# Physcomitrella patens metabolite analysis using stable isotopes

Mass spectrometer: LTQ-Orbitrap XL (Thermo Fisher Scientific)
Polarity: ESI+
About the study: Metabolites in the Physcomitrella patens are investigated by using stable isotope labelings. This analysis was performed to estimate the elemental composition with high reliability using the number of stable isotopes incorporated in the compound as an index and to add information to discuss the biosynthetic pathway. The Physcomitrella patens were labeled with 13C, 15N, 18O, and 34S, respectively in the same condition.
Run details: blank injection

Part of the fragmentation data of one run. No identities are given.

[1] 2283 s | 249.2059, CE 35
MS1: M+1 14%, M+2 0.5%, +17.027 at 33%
strong (>30%): 172.9432
medium (5-30%): 115.0679 117.0883 231.0274
weak (<5%): 191.1336

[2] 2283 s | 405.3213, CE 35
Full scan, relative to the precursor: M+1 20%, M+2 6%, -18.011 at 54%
strong (>30%): 342.3091 387.1530
medium (5-30%): 337.9547 341.1770 356.3244 359.9018 369.9994 388.1471 396.0904
weak (<5%): 289.1913

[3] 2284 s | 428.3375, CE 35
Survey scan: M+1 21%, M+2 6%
strong (>30%): 387.1567 404.8055 410.4518
medium (5-30%): 217.9740 228.1599 365.4057 371.2547 373.9967 381.2140 387.7813 392.8076 404.1199 407.1068 408.0951 411.8385 413.1589
weak (<5%): 268.9456 287.2282 316.2133

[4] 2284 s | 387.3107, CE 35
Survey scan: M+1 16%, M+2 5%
strong (>30%): 135.0759
medium (5-30%): 119.0895 133.1449 151.0542

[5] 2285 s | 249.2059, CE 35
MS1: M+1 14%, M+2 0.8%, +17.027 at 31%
strong (>30%): 172.9981
medium (5-30%): 115.1452 117.0563 174.9428 231.1236

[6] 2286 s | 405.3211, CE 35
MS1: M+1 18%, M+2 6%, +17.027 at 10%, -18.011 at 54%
strong (>30%): 341.3565 342.2442 356.1513 387.1211
medium (5-30%): 231.0858 241.9559 327.3232 329.3493 338.3361 355.2196 359.2108 360.1677 364.1455 373.2434 388.2368
weak (<5%): 123.0675 137.1043 324.2067

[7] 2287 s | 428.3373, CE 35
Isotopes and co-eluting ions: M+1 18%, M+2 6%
strong (>30%): 387.2330 404.6613 410.1197
medium (5-30%): 209.1122 238.7610 270.2444 271.0972 286.8807 292.2361 341.0896 351.3175 357.3107 365.4318 368.7606 378.9751 381.3033 383.2680 405.4310 411.3283 412.6927 419.3817
weak (<5%): 245.9821 288.3264 336.3740 413.6757

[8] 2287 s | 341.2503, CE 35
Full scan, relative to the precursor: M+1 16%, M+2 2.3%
strong (>30%): 323.2850
weak (<5%): 247.2022

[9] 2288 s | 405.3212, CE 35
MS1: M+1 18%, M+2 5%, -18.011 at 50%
strong (>30%): 341.2133 355.1759 359.0172 387.2652
medium (5-30%): 323.3433 342.2664 343.2294 356.1601 360.1472 365.0345 386.4186 388.2223
weak (<5%): 369.0636

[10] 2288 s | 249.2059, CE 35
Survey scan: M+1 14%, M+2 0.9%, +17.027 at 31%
strong (>30%): 114.9202 173.1615
medium (5-30%): 117.1414 174.9283 230.9899
weak (<5%): 101.0295 191.0726

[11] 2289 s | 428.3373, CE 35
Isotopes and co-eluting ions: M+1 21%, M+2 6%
strong (>30%): 387.3007 410.2342
medium (5-30%): 326.2045 340.9128 347.3160 365.4286 366.4122 368.4352 369.3217 378.8028 382.2166 393.0685 410.9088 419.8231
weak (<5%): 189.1397 259.9881 269.1461 283.3210 306.0114 344.8536 373.6750 396.7096

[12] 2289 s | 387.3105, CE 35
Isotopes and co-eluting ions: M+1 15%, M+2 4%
strong (>30%): 135.0490
medium (5-30%): 119.0697 133.0417 151.1256

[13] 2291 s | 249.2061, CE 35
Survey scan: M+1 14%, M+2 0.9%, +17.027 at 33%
strong (>30%): 114.9433 173.0025
medium (5-30%): 100.9939 117.0784 175.1415 230.8855

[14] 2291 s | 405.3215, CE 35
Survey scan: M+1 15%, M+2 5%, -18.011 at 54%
strong (>30%): 342.2920 387.2122
medium (5-30%): 137.0808 181.8952 215.2702 279.0970 341.2649 355.2448 356.2005 359.8435 363.9209 388.3104
weak (<5%): 195.1189 273.2141 281.3447 358.9075

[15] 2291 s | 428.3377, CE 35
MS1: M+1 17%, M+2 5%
strong (>30%): 387.3013 404.4782 410.1754
medium (5-30%): 129.0085 231.1859 270.1291 286.9694 305.1136 341.0319 365.2154 368.7069 379.2197 382.1764 383.2497 393.1539 405.2113 411.3812 412.4445
weak (<5%): 269.2044 288.0600 327.9763 330.1117 370.3958

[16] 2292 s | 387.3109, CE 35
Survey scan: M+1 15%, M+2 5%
strong (>30%): 135.0823
medium (5-30%): 119.0710 133.1189 151.0985

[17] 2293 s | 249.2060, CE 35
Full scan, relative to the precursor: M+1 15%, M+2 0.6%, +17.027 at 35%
strong (>30%): 173.0104
medium (5-30%): 115.1155 117.0456 175.0829 231.0030
weak (<5%): 228.8444 229.7743

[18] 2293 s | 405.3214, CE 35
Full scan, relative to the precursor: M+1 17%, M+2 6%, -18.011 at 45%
strong (>30%): 342.2673 360.0870 387.1060
medium (5-30%): 236.9786 324.2220 350.1320 356.2758 358.0659 359.0598 363.9929 369.1493 374.1847 385.3954 388.6674
weak (<5%): 378.9571

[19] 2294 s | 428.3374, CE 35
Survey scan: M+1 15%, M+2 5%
strong (>30%): 387.2849 410.3115
medium (5-30%): 177.1385 221.0875 232.1246 241.1368 254.2768 270.0112 274.9791 283.1811 327.8753 330.1444 336.4089 341.0917 365.2447 366.4402 379.2048 382.3993 392.4805 400.0746 411.2363 412.9551 419.3652 419.9749
weak (<5%): 167.0699 263.7109 315.0752 412.1499

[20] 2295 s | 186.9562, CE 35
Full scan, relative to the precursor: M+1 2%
strong (>30%): 145.9485
medium (5-30%): 97.0138 115.0573 125.0850 129.1055 143.0087 163.9499

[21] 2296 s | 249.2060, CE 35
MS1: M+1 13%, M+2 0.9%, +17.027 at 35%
strong (>30%): 173.0134
medium (5-30%): 114.9858 117.0786 230.9892
weak (<5%): 101.0837 175.0953 207.1864

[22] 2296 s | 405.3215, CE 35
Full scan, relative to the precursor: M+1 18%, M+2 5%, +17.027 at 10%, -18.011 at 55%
strong (>30%): 342.3286 387.4213
medium (5-30%): 260.2336 271.0907 324.1478 338.2021 341.1778 356.3185 359.1126 360.0077 363.8137 370.2184 388.3941
weak (<5%): 279.1982 337.3217 347.2222

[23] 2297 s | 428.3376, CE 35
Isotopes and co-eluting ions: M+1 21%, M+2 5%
strong (>30%): 387.1325 404.6559 410.0807
medium (5-30%): 253.1861 269.0669 341.1317 365.2678 382.4240 392.8769 397.3319 400.6807 411.0562 411.9891
weak (<5%): 286.7025 325.3448 413.2749

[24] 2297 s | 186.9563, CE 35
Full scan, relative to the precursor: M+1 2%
strong (>30%): 145.9546
medium (5-30%): 97.1246 115.0179 124.9751 129.0950 142.9619 163.9239

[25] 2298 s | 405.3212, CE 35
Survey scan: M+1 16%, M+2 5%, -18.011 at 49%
strong (>30%): 341.1882 359.0137 387.1914
medium (5-30%): 342.2562 343.3038 355.0435 356.0871 360.0247 386.2448
weak (<5%): 373.0771

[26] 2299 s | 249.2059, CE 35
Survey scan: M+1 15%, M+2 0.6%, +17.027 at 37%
strong (>30%): 115.1524 175.0815 230.9925
medium (5-30%): 101.0158 135.0587 190.9520 193.2446 207.2544 208.0968 221.1668
weak (<5%): 133.0254 187.1555 189.1827

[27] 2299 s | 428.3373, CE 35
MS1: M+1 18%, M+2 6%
strong (>30%): 387.2627 404.6643 409.7832 410.7514
medium (5-30%): 169.1105 243.1495 269.0808 270.2137 341.1640 365.0390 365.9604 380.0968 382.4217 383.2975 384.0781 385.9450 392.4790 397.2306 403.8758 412.1110 413.1132 421.7843
weak (<5%): 246.9872 298.1192 299.8230 343.0305 414.1691

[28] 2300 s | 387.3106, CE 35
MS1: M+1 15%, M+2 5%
strong (>30%): 135.0388
medium (5-30%): 119.0532 133.0594 151.1338

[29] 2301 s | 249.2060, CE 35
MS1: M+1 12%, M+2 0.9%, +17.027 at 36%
strong (>30%): 114.9879 173.1122
medium (5-30%): 117.1520 175.1234 207.0116 231.1379
weak (<5%): 237.9874

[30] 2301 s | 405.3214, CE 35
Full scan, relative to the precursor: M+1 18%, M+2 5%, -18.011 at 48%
strong (>30%): 342.2456
medium (5-30%): 155.0321 351.4152 356.3006 359.3867 360.3190 363.8853 386.6568 387.3030 388.0544 396.1962

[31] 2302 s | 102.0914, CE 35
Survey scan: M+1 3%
strong (>30%): 84.0848 85.0813
medium (5-30%): 61.0902

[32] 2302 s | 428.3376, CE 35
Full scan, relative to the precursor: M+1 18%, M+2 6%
strong (>30%): 387.1938 404.6509 410.1864
medium (5-30%): 287.8755 334.1679 341.1346 353.6517 365.0255 368.4445 383.7680 393.0553 412.0770
weak (<5%): 269.2279 329.1141 332.9081 374.8141 392.0961 400.1889 411.2029 413.0364 419.8799

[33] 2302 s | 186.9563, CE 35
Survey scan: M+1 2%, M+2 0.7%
strong (>30%): 145.9813
medium (5-30%): 97.0924 115.0426 125.0557 128.9792 142.9840 163.9870

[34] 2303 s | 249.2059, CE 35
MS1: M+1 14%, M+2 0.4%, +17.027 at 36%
strong (>30%): 114.9990 173.1075
medium (5-30%): 117.0344 175.1743 207.0320 231.0659

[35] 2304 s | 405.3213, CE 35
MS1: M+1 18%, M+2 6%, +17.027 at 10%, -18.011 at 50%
strong (>30%): 342.2166 387.2919
medium (5-30%): 338.3690 356.3448 360.2927 363.7911 381.9857 388.3759

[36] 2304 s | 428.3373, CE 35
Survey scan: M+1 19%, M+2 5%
strong (>30%): 387.2268 404.8546 410.0854 411.1084
medium (5-30%): 174.8378 218.0986 259.9191 268.9152 270.0669 306.3812 338.1129 339.3033 341.0118 361.3724 365.1257 368.3635 369.1623 379.1750 382.0097 384.1950 385.1759 400.2971 412.0512 412.9470
weak (<5%): 189.1602 244.1891 299.7997 350.9541

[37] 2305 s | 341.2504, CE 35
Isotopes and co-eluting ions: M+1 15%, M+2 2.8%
strong (>30%): 323.2127
weak (<5%): 247.3055

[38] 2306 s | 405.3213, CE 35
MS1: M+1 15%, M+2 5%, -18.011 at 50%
strong (>30%): 341.1831 359.0193 387.1724
medium (5-30%): 342.2999 343.2874 355.0635 356.2572 360.1334 373.2223 388.1627
weak (<5%): 337.1703 363.0657 369.2390

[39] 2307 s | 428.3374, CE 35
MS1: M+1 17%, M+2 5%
strong (>30%): 387.1438 404.4702 410.2846
medium (5-30%): 246.1907 259.9124 273.8195 379.3054 382.0384 392.0714 392.9643 399.8656 405.1158 411.1433 411.9909
weak (<5%): 231.9260 268.8573 284.2941 330.2219 384.3844 389.3476

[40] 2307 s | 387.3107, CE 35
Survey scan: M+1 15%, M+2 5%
strong (>30%): 135.0782
medium (5-30%): 119.1334 133.0613 151.0805

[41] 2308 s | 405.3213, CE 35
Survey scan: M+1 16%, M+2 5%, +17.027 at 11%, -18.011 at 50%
strong (>30%): 341.1828 387.2574
medium (5-30%): 342.2465 343.2249 355.1403 359.2838 372.7733 386.2344 388.2149
weak (<5%): 356.2364 362.8701 369.2248

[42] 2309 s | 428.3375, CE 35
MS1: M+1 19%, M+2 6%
strong (>30%): 387.2111
medium (5-30%): 285.9567 340.6757 341.3813 375.0658 379.0630 383.1767 393.1519 397.2713 404.2578 404.9468 408.3136 409.9951 411.1267 418.3494
weak (<5%): 329.3008 384.0017 391.9987 419.1865

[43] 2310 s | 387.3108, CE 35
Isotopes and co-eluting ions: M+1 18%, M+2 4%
strong (>30%): 135.0516
medium (5-30%): 119.0582 133.0591 151.0378

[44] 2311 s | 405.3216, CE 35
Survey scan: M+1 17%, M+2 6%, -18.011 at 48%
strong (>30%): 341.1999 387.2052
medium (5-30%): 342.2028 343.1259 355.1920 356.1120 357.1886 358.3235 359.0863 360.2384 362.7685 363.7578
weak (<5%): 365.0594 385.6967

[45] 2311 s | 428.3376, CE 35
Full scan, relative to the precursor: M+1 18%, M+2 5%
strong (>30%): 387.3186 404.7776 409.8471
medium (5-30%): 209.0657 234.2939 365.2628 379.1041 383.2723 396.9123 410.7207
weak (<5%): 326.2926 413.1508 416.4946

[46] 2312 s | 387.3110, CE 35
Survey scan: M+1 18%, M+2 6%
strong (>30%): 135.0610
medium (5-30%): 133.1586 151.0673

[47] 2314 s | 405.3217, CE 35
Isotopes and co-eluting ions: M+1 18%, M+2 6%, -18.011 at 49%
strong (>30%): 341.2490 359.0685 387.2026
medium (5-30%): 342.2248 343.2818 354.7976 355.4051 360.2314 386.0268
weak (<5%): 356.1435

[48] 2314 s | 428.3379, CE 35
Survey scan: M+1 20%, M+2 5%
strong (>30%): 341.2402 387.0951 404.9076 410.1803
medium (5-30%): 176.9374 239.2402 245.8790 261.1678 294.2766 327.8925 342.9124 365.0017 369.0511 380.7849 382.1537 383.0005 385.7314 397.1849 400.4870 403.7518 411.3162 412.9711 419.6581
weak (<5%): 194.2428 217.7502 247.1920 303.2640 357.1925

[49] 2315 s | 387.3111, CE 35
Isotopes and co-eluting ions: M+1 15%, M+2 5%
strong (>30%): 135.0433
medium (5-30%): 119.0856 133.1033 151.1557

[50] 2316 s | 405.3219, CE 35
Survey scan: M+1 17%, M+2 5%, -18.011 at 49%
strong (>30%): 341.2324 355.0724 359.1616 387.2094
medium (5-30%): 342.2326 343.2583 356.2296 360.1910 386.1644
weak (<5%): 362.8617 373.0854 388.2534

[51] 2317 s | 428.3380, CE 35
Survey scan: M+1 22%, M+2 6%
strong (>30%): 387.3646 410.1906
medium (5-30%): 228.0932 256.2150 269.9820 295.3400 306.3022 334.3119 361.0969 379.0846 382.8181 384.3554 392.2229 396.9417 400.2554 411.0481 411.8772 413.3917
weak (<5%): 184.1289
